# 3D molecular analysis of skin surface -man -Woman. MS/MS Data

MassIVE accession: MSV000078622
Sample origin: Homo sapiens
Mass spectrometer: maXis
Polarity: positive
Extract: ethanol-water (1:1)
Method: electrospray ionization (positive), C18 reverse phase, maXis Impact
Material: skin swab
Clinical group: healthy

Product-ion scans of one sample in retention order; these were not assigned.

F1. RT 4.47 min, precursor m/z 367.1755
Peak m/z	Int.
365.1267	873
364.2185	1000
364.1653	745
361.1791	745
346.1139	724
343.8630	766
335.0893	1000
329.0517	596
325.2688	979
323.2371	894
310.9558	596
308.9798	851
293.1297	702
277.1003	809
223.1370	1000
183.1416	936
171.0338	745
105.0777	915

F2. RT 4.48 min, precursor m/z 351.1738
Peak m/z	Int.
349.1931	695
348.8665	627
331.9061	407
328.7054	457
291.1707	1000
290.9941	593
289.0523	339
288.9170	610
275.1561	695
273.1166	712
235.1276	441
218.1742	712
197.0802	898
196.8289	102
179.0740	492
160.1373	542

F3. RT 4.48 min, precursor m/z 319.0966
Peak m/z	Int.
317.2228	475
317.1706	1000
317.0775	323
292.1834	374
278.9885	384
248.9617	354
222.1068	485
217.9832	424
188.1303	404
160.1348	394
149.0620	535
117.0691	374

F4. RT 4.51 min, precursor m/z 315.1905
Peak m/z	Int.
313.2023	904
313.1636	635
276.2300	1000
257.0040	443
237.1029	769
221.0376	1000
212.0773	654
181.0607	904
158.9535	846
137.0619	846
113.0988	961
112.9972	827
108.0604	846
105.0392	904

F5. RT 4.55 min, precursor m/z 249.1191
Peak m/z	Int.
247.1319	554
222.0416	732
206.0896	679
189.1455	839
189.0211	268
187.1490	679
168.9505	804
160.0064	875
157.1074	571
137.9953	1000

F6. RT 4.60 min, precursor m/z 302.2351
Peak m/z	Int.
284.2586	210
282.1720	72
273.1630	88
267.2515	182
266.2479	1000
248.0084	88
243.1096	68
237.2288	76
236.2368	102
235.2273	86
225.1543	65
184.1775	68
183.1774	75
165.0753	73
155.9474	71
150.9510	69
130.0827	66
94.0736	68

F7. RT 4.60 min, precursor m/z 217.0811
Peak m/z	Int.
215.0903	682
215.0524	746
214.9911	492
177.0084	603
176.1147	1000
169.0205	492
168.1421	460
129.0182	682

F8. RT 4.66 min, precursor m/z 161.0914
Peak m/z	Int.
146.0849	1000
146.0310	490
144.9916	440
141.9669	350
139.9837	420
122.0844	180
115.9672	550
113.9659	320

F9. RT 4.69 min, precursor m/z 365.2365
Peak m/z	Int.
346.2698	519
341.2925	494
325.9802	544
323.1516	544
317.1415	962
307.2723	1000
293.1505	645
279.3345	747
263.2127	608
262.2095	519
255.1254	582
251.0984	544
244.9966	557
241.2422	532
240.2388	645
222.2761	696
148.0798	595
117.0929	671

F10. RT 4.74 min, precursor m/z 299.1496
Peak m/z	Int.
296.2521	319
257.2462	1000
256.0032	275
252.9843	268
245.0742	370
241.2421	319
240.2374	739
239.2434	319
219.1717	319
209.0799	268
205.0425	319
167.1422	297
148.0773	362
135.0102	413
134.9778	290
103.0802	333
101.0918	261
97.0732	319

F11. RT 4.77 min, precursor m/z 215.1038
Peak m/z	Int.
213.1423	796
199.1137	796
197.9754	852
197.1503	389
197.1251	1000
157.8667	629
157.1324	407
154.9723	833
128.9933	574

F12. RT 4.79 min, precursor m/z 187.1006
Peak m/z	Int.
185.1076	585
170.9976	925
167.9769	623
166.0764	1000

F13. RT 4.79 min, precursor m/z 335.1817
Peak m/z	Int.
335.1794	1000
333.1540	685
318.2091	657
316.3022	557
299.0297	486
279.3178	557
277.1820	671
277.0974	471
276.1971	514
274.1373	771
257.2467	643
242.1363	700
217.1292	857
216.8888	500
211.1742	814
131.0080	486
129.0724	457
105.0758	471

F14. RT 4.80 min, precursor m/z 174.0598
Peak m/z	Int.
172.0557	1000
161.0882	750
158.1193	750
156.1835	535
139.9801	179
132.0190	678
120.1181	571
112.1191	571
106.9957	750
100.0900	714
95.0624	768

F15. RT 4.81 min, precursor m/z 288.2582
Peak m/z	Int.
286.2951	616
246.9565	534
244.1532	548
240.0723	493
236.8672	726
229.1792	822
229.0738	616
212.9767	712
210.9083	712
199.1334	698
194.1276	698
160.1342	1000
152.9796	712
147.1249	466
144.1018	822
131.1151	521
96.1345	575
95.1148	726

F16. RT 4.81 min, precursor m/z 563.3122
Peak m/z	Int.
561.3421	952
548.7125	635
524.3626	635
491.2991	635
463.2828	603
458.9243	746
406.1325	872
371.2633	698
371.1598	841
368.8441	619
357.9496	666
340.9324	603
303.1387	682
294.1121	698
265.1451	682
259.1461	730
210.1086	1000
173.1328	619

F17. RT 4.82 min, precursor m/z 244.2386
Peak m/z	Int.
242.2447	365
237.9619	337
236.0777	58
226.0958	481
209.1549	288
152.0630	500
133.0636	385
130.0101	1000
127.0772	346
107.9695	471
107.1440	231

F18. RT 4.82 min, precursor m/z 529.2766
Peak m/z	Int.
527.7355	678
527.3607	780
512.3657	796
493.0208	830
481.4643	729
473.1562	814
417.1828	644
413.2617	695
409.9593	746
404.0618	695
343.1996	678
277.2299	712
258.9859	712
227.1413	1000
153.0584	864
142.0785	780
140.0719	678
110.9171	762

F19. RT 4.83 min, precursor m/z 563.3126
Peak m/z	Int.
548.3521	602
527.2513	568
521.1417	716
471.5433	568
459.9824	602
445.3298	557
433.2639	545
423.2202	557
381.2336	545
377.0913	682
374.1756	534
371.1620	1000
359.2235	534
359.0688	557
255.1097	591
238.9945	568
204.2287	636
177.0562	579

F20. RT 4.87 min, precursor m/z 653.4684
Peak m/z	Int.
622.7119	270
616.8413	260
591.2444	265
566.3320	216
516.2784	274
450.2690	206
447.2717	314
440.2377	260
410.9914	304
342.2381	245
339.2737	348
338.2653	1000
336.2528	216
325.2011	284
296.7423	284
279.0851	255
225.1184	284
141.8320	323

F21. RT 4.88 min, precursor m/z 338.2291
Peak m/z	Int.
336.2784	700
329.2688	683
303.1664	833
296.1942	1000
296.1360	750
279.1151	667
277.1769	800
277.0941	600
254.0048	717
252.1212	617
232.9907	617
204.0210	367
203.0842	283
151.0390	717
145.0469	800

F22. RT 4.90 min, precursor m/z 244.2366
Peak m/z	Int.
242.0777	617
228.9294	567
227.1354	666
213.0727	850
203.1551	766
201.1435	467
201.0024	700
198.1379	800
196.9995	500
196.0455	1000
196.0204	517
181.1519	700
171.1200	900
162.9754	683
161.0605	750
154.9872	467
135.0058	666
110.0930	550

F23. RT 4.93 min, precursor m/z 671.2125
Peak m/z	Int.
632.2010	594
588.0748	531
539.0184	641
519.2582	890
506.6704	765
503.9596	594
496.1544	1000
489.0789	656
466.4882	562
385.9494	531
373.1102	594
311.1740	750
285.1281	594
281.1736	703
250.9915	516
245.1254	890
234.9663	547
127.0796	922

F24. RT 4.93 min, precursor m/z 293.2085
Peak m/z	Int.
273.2226	124
273.1829	170
256.7779	129
252.0645	191
237.2259	191
235.0059	119
221.9797	93
209.1579	237
205.1682	237
184.1398	186
177.1568	186
165.1342	206
160.1345	1000
149.9699	160
140.1097	155
138.8805	134
129.0906	211

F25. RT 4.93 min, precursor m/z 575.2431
Peak m/z	Int.
573.3771	695
573.2975	661
539.2924	695
496.6865	712
477.2776	712
475.3059	661
443.1153	864
429.2224	1000
419.2463	813
401.2091	661
355.9572	678
337.2244	678
335.0973	678
279.1119	695
237.0788	644
213.1134	695
207.1482	695
148.0485	983

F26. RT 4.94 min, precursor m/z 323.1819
Peak m/z	Int.
321.2873	229
321.2361	1000
321.2012	211
312.3370	253
312.1471	361
294.9217	211
285.2788	247
281.0001	229
277.1506	199
277.1174	253
267.2687	271
264.2194	325
227.0605	229
188.1388	349
151.1516	247
147.1202	211
135.1214	253
91.0642	349

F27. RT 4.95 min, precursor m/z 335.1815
Peak m/z	Int.
317.2199	731
313.1254	1000
291.8916	746
291.1917	672
289.1646	597
287.1951	672
287.1277	746
278.8495	627
266.9696	731
263.0111	746
238.0757	746
233.1155	612
225.9136	731
203.0673	701
156.8035	657
155.1459	836
155.1112	806
139.1129	791

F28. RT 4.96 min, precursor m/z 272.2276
Peak m/z	Int.
258.0296	165
256.2490	227
255.2550	494
254.2458	1000
236.2404	455
224.2424	227
215.1110	267
160.1326	205
158.9689	295
139.1152	290
123.1181	193
112.0982	74
95.0917	364

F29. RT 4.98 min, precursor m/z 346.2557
Peak m/z	Int.
327.2143	689
313.1502	638
307.7682	103
307.0983	741
305.1290	880
252.1627	655
228.2106	500
227.2061	1000
219.2165	103
165.1011	811
150.0188	862
112.9277	500

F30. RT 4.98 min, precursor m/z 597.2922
Peak m/z	Int.
595.3516	811
595.2974	638
594.9091	370
510.1617	370
481.2293	417
463.8920	299
435.8986	284
424.1300	323
423.2002	362
404.8949	299
311.2797	394
310.2725	1000
309.1837	465
211.0950	299
144.0877	646
137.1018	449
104.8721	291
95.0859	362

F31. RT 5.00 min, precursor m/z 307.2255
Peak m/z	Int.
307.2272	750
305.3087	768
305.2423	679
305.1867	876
305.1608	804
297.1440	733
264.9803	839
251.1556	929
242.2853	733
239.9093	714
239.0686	661
222.1934	661
219.0132	697
207.1112	1000
202.8774	750
191.1175	839
188.0216	857
177.8515	965

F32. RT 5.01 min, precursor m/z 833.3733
Peak m/z	Int.
831.5854	250
831.2814	361
819.4473	250
804.1785	271
793.0831	292
766.2023	1000
764.4792	278
740.9653	319
694.6618	431
625.3324	333
581.5690	243
548.8764	243
544.9626	271
433.1897	243
417.1265	292
345.1714	347
218.9690	299
207.7704	312

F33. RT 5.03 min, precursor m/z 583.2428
Peak m/z	Int.
581.3336	746
580.3073	695
565.2911	881
559.1713	678
549.3098	627
508.3157	678
489.9817	712
488.9955	830
479.2099	1000
461.9906	661
406.0567	915
390.2383	644
389.1541	746
292.2282	661
227.1235	762
202.9539	644
197.0527	949
109.1056	898

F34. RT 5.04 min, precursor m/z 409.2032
Peak m/z	Int.
407.2726	737
407.2400	631
407.2013	842
391.1626	947
389.2718	596
365.8885	579
350.9889	684
348.9935	965
348.9154	947
345.0974	807
309.0400	596
305.2422	614
303.0142	719
266.0794	1000
251.0893	754
231.2143	631
211.1398	754
199.0943	772

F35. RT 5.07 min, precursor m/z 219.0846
Peak m/z	Int.
217.1062	1000
194.1529	212
177.0115	212
149.0381	222
142.1215	238
135.0082	254
92.1040	159

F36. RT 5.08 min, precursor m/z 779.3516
Peak m/z	Int.
761.4453	873
710.0348	800
689.1397	782
661.8743	1000
626.2336	909
591.5502	745
518.2525	727
425.2372	782
423.9292	873
415.2876	800
411.3996	709
403.1750	691
360.1750	891
357.1901	763
302.1629	636
245.1902	727
196.1181	727
189.0845	855

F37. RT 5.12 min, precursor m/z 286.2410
Peak m/z	Int.
284.3021	134
269.2682	160
268.2634	1000
267.1353	206
266.1734	97
265.2489	206
244.9936	219
244.2342	193
240.2297	156
225.1394	156
225.0081	134
224.1314	113
223.0602	185
199.9599	118
178.1142	177
176.0646	177
163.0719	122
146.0192	156

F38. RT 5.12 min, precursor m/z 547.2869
Peak m/z	Int.
545.3426	1000
530.3493	808
527.0137	590
437.8737	795
425.1628	820
419.2503	590
389.1971	615
388.2397	551
387.2875	654
380.1541	539
367.2599	615
333.0568	641
229.9240	577
227.1384	539
171.1122	859
137.9651	667
131.0081	859
97.1027	564

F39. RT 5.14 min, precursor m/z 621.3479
Peak m/z	Int.
621.3469	671
619.3730	1000
604.3472	671
597.6053	643
555.8961	614
547.9067	685
539.8318	600
535.2919	529
498.7109	600
413.1973	514
393.2157	529
361.9555	585
334.1763	585
298.8648	614
276.1444	629
250.1189	671
244.7912	543
204.2031	714

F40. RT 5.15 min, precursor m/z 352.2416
Peak m/z	Int.
350.2846	654
350.1729	709
318.9766	509
304.1514	709
290.1805	527
273.1566	509
273.1171	654
249.1097	673
246.9254	982
227.0724	1000
226.8027	327
218.1716	836
200.1035	545
198.0847	400
174.0295	709
117.9948	818
106.0654	236
100.1160	491

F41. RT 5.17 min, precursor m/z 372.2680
Peak m/z	Int.
370.3896	644
370.3207	491
370.2900	763
339.2480	576
335.1881	610
305.1237	864
288.0486	661
267.2620	508
255.2494	695
253.2202	644
243.2244	796
231.2413	644
223.8543	1000
219.2132	763
121.9153	610
106.0531	763

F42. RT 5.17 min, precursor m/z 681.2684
Peak m/z	Int.
648.0718	750
634.1604	700
568.9300	700
564.6898	817
563.3571	883
532.2158	683
530.9999	900
525.8629	850
518.9178	767
509.7115	834
491.5241	1000
455.2399	700
424.2030	667
341.2154	784
300.3594	733
245.0994	784
227.1293	750
211.0904	683

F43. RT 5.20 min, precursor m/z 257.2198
Peak m/z	Int.
238.2197	500
230.2498	324
205.1823	588
190.0294	515
161.0655	838
142.0216	515
123.1157	529
99.0872	706
94.0119	1000

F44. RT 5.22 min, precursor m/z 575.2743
Peak m/z	Int.
558.3370	570
540.3307	622
533.6219	363
519.3262	370
439.2574	393
423.2202	407
416.2310	541
415.2303	674
397.2219	459
387.2340	815
369.2272	800
325.1833	385
277.8401	341
231.1749	422
227.1285	1000
205.1283	341
125.0976	548
98.1093	385

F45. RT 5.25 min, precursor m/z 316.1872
Peak m/z	Int.
301.1604	740
289.1476	680
282.2754	981
279.2416	520
277.2202	700
276.1312	800
275.1335	760
265.7516	880
263.2403	720
258.2629	300
245.0747	700
213.9684	360
186.9234	660
139.1504	981
137.9605	821
135.0058	800
105.0800	1000
89.0306	720

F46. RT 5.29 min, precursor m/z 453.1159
Peak m/z	Int.
451.2590	615
433.2969	943
422.7004	731
412.7523	711
396.3193	692
379.9834	692
369.0774	673
340.8628	635
332.1858	750
323.2341	789
318.9623	943
314.9025	731
292.2009	635
278.9590	1000
277.1107	769
274.0650	711
268.2683	789
203.1466	731

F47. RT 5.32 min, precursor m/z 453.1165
Peak m/z	Int.
451.2739	1000
437.2921	714
413.2217	571
396.1928	947
396.0344	625
395.2348	679
393.0028	643
392.0526	732
367.1648	607
362.0276	571
342.2458	625
341.2452	786
323.6674	411
317.0533	589
307.1992	696
297.1679	643
296.1534	571
216.9770	732

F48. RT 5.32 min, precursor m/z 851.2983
Peak m/z	Int.
826.4286	133
810.0068	133
735.7740	140
734.9161	133
704.9161	140
689.7872	157
547.3528	168
462.8466	164
438.2151	367
437.1891	1000
416.4236	129
335.3087	171
333.0207	140
318.3018	164
227.0845	143
201.0646	168
167.0731	203
77.0124	126

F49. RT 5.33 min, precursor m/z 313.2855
Peak m/z	Int.
311.1920	523
295.2332	600
273.8842	631
269.2703	569
268.2636	1000
268.0602	539
265.2267	615
239.8262	523
228.1385	569
227.0158	508
215.7888	646
212.0866	631
202.1385	646
201.0902	600
198.2306	539
183.0049	739
179.0798	615
178.9973	569

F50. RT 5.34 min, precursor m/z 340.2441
Peak m/z	Int.
338.3340	308
338.2451	1000
299.1714	248
298.1398	325
283.0189	291
279.0325	282
268.9830	350
251.9100	308
211.9852	453
203.0222	342
187.9480	299
184.1724	231
173.0938	256
163.0823	453
154.9800	239
119.1455	359
116.0448	282
109.0663	325

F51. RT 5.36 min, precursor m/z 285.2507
Peak m/z	Int.
283.1092	731
270.2769	1000
268.2653	846
261.1042	865
247.2510	846
241.7405	115
232.0655	865
201.1776	635
178.8401	635
169.1243	769
165.1702	711
159.0216	808
144.0591	269
137.9419	115
133.0868	846
97.0695	558

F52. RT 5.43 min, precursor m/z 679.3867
Peak m/z	Int.
677.3940	1000
676.3981	857
673.6650	452
661.3899	464
643.3345	488
631.9230	583
627.3043	560
537.6519	512
531.1610	512
480.2778	560
409.2146	535
399.2724	535
389.1501	524
379.2663	500
263.2629	452
255.1384	738
251.1460	452
153.0807	643

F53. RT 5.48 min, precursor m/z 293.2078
Peak m/z	Int.
291.2221	302
273.2256	357
272.1281	496
251.9603	333
250.1032	318
248.0650	442
227.0545	481
211.0414	349
185.9507	403
163.0796	434
161.1383	403
160.1344	1000
156.9156	318
142.1285	295
122.1199	333
119.0911	287
118.0770	302
103.0420	325

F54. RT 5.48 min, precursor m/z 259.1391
Peak m/z	Int.
257.2419	1000
257.1142	572
238.2230	407
223.0513	582
221.0971	561
201.1379	66
167.1502	549
146.0625	363
85.8711	209

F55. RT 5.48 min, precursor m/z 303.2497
Peak m/z	Int.
301.2916	319
301.2156	264
301.1204	264
286.2819	160
285.2879	625
284.2820	347
283.2785	1000
282.2911	271
272.1281	361
269.0218	167
244.9874	194
243.1129	299
241.0076	278
219.1367	326
211.0616	312
174.0531	326
168.0648	222

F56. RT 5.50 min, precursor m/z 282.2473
Peak m/z	Int.
280.2298	623
275.9491	642
264.2721	679
253.2685	830
251.1174	887
249.1095	868
225.2110	717
223.2473	793
223.1313	755
211.2002	868
205.9783	698
198.1854	698
181.1545	698
165.0983	1000
163.1455	604
154.0669	679
139.1197	962
133.1049	906

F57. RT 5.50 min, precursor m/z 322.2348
Peak m/z	Int.
319.6555	562
306.2787	614
282.9747	720
248.0021	1000
239.9335	491
235.1308	649
226.8294	105
197.0133	860
188.1304	509
169.9375	772
168.9972	930
163.1176	684
160.1425	860

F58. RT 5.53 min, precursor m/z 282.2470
Peak m/z	Int.
267.0573	597
252.2699	836
248.1496	582
247.2383	104
239.7273	90
238.2507	209
236.1727	686
215.2043	1000
195.1271	627
187.9232	701
147.0840	672
127.1514	612
105.8934	836
105.0371	612
103.0784	746

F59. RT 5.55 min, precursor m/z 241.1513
Peak m/z	Int.
239.1515	1000
222.0509	375
220.2310	50
195.0021	425
183.8429	533
160.9545	500
135.0312	317
132.9995	375

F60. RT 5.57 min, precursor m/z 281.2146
Peak m/z	Int.
279.1916	621
279.1124	667
279.0997	545
279.0719	576
264.1837	757
263.2304	636
263.0690	515
242.0683	651
221.0417	1000
215.1049	560
205.1966	545
188.0595	848
163.8071	924
143.0361	667
133.1004	591
123.9429	757
114.1085	621
97.0694	545

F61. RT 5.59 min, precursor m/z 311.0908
Peak m/z	Int.
309.3195	121
309.1271	1000
283.0885	454
268.9726	454
268.2648	712
267.1285	485
261.9727	470
209.9355	727
207.0965	621
177.9494	682
175.1995	636
142.9386	651

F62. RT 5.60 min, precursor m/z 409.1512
Peak m/z	Int.
407.2360	509
407.1958	654
397.7346	745
378.1661	727
377.3307	545
370.1866	782
366.1698	491
349.8710	891
349.1902	672
349.0860	527
341.9472	491
341.1271	1000
315.1212	491
312.1363	582
267.1871	509
203.1805	891
165.0855	927
144.0659	782

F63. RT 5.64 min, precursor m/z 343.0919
Peak m/z	Int.
341.2850	566
341.2557	1000
324.1289	500
323.2481	848
306.2787	870
305.1097	718
301.1633	674
282.2755	631
281.2066	804
278.2744	848
276.9615	783
271.1668	718
267.1122	826
245.0650	848
231.2019	870
206.1125	1000
201.1664	978
157.1149	609

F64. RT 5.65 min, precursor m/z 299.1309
Peak m/z	Int.
299.1294	456
284.2963	1000
282.3257	315
282.2755	269
281.0465	262
266.2803	416
263.9798	309
260.1496	356
258.2625	396
257.2505	792
254.2838	269
240.2387	208
239.2343	221
238.2258	262
229.0225	322
182.9130	302
158.0692	269
107.0575	356

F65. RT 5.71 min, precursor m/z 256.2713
Peak m/z	Int.
224.1254	685
221.1888	389
212.2688	111
211.2119	1000
211.1021	981
204.1917	463
192.9981	740
187.1710	722
180.8441	593
179.1541	759
171.2137	907
171.0133	796
156.8607	685
139.1081	630
137.1366	907
121.9264	111
121.1016	685

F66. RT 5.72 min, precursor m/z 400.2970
Peak m/z	Int.
396.7473	193
378.1663	198
376.0873	317
370.6541	223
362.2433	188
359.2423	188
353.1993	282
282.2478	243
281.2488	1000
280.6999	233
240.7481	208
227.0724	218
209.1168	238
137.0947	238
136.1248	218
135.1214	243
115.0414	272
102.0666	243

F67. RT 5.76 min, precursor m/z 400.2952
Peak m/z	Int.
398.7590	521
384.1840	577
381.7968	1000
380.3129	549
375.2268	662
367.3625	577
355.1501	591
320.9803	648
317.2017	605
316.1924	563
282.2557	690
281.2473	986
281.1933	507
274.3052	493
270.9768	648
207.1680	535
198.2329	760
133.8843	873

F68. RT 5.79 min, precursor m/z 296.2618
Peak m/z	Int.
294.2416	1000
294.2077	548
293.2322	333
259.2005	289
257.2599	378
255.1096	81
239.2327	289
236.9622	407
226.9524	281
208.2436	363
201.0701	319
174.8625	222
165.9713	363
161.1387	319
160.1355	771
159.1142	252
139.9613	244

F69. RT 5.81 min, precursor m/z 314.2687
Peak m/z	Int.
304.7555	99
297.2878	259
296.2979	1000
296.1464	185
282.1788	259
278.2847	241
269.2960	37
268.2716	222
263.3274	210
263.2047	271
253.1809	222
238.8499	228
236.2461	278
225.2201	284
215.1430	265
213.9596	296
191.0073	222
170.1530	210

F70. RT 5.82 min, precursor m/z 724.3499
Peak m/z	Int.
722.4587	1000
722.4106	449
688.3765	577
648.3965	551
538.4041	551
453.2765	513
377.1830	590
376.9793	475
374.3989	500
348.0127	500
343.1223	513
335.1956	513
294.2898	615
286.9859	462
249.1600	526
223.1404	475
191.9298	449
169.0853	590

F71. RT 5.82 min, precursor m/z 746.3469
Peak m/z	Int.
744.4982	1000
744.0826	838
743.9524	661
743.9089	676
733.8911	750
727.5490	618
712.3213	721
697.5436	838
691.5179	559
690.3985	882
686.2792	676
678.1191	676
660.3437	603
659.1987	603
568.6741	573
499.9559	588
345.0270	661
159.0491	559

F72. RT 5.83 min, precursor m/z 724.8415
Peak m/z	Int.
722.3992	916
721.3665	1000
716.4532	563
706.4269	563
651.9020	578
597.2399	563
577.7017	549
497.2804	606
477.8642	606
359.0233	563
343.0225	634
313.2729	563
293.1368	578
281.1332	549
214.0904	859
191.0759	592
183.1795	578
163.0718	831

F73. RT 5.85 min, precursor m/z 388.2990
Peak m/z	Int.
386.7235	218
386.0585	297
365.6673	315
355.1839	230
354.1271	327
351.1563	224
331.8846	309
299.7252	206
299.1260	291
297.1675	291
295.1197	236
291.2218	321
270.2594	255
269.2494	1000
265.3200	345
245.1710	212
187.1110	248
181.0179	273

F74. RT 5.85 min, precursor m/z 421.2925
Peak m/z	Int.
419.3030	528
418.2523	566
397.9449	830
368.9624	943
363.3346	679
355.1501	679
347.1739	811
318.2694	491
300.1387	1000
296.2982	906
288.8394	1000
287.1981	604
273.1892	679
240.2357	377
239.1481	585
221.1176	755
217.0530	849
144.9319	528
